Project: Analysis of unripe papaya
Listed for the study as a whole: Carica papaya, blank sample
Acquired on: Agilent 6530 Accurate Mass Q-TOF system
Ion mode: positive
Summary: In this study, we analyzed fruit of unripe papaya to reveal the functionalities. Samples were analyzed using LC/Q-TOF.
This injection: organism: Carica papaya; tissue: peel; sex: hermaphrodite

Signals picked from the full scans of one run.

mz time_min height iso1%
126.970 2.41 2.6e3 -
238.090 2.41 1.7e3 -
112.963 2.42 1.3e3 -
130.091 2.43 2.4e3 -
250.131 2.43 1.2e3 -
216.122 2.44 2.5e3 -
204.994 2.44 1.3e3 -
231.973 2.44 2.1e3 -
286.923 2.44 1.9e3 -
130.973 2.45 1.8e3 -
147.078 2.45 1.4e3 -
246.991 2.46 2.0e3 -
146.092 2.47 2.1e3 -
167.973 2.47 2.6e3 -
227.977 2.47 1.6e3 -
323.974 2.48 1.2e3 -
266.120 2.48 1.2e3 -
183.969 2.48 1.8e3 -
231.974 2.49 2.4e3 -
230.978 2.49 2.2e3 -
503.121 2.49 1.3e3 -
154.971 2.50 1.7e3 -
246.989 2.51 2.2e3 -
139.977 2.51 2.8e3 -
210.094 2.51 1.8e3 -
295.114 2.51 1.7e3 -
124.962 2.53 1.4e3 -
232.978 2.53 1.2e3 -
233.953 2.54 2.4e3 -
189.967 2.54 1.4e3 -
159.970 2.55 1.3e3 -
154.997 2.55 1.2e3 -
100.954 2.56 1.2e3 -
77.502 2.56 1.2e3 -
159.967 2.57 1.5e3 -
286.925 2.57 1.4e3 -
139.972 2.57 1.7e3 -
172.974 2.58 2.2e3 -
112.956 2.58 2.0e3 -
112.960 2.59 1.7e3 -
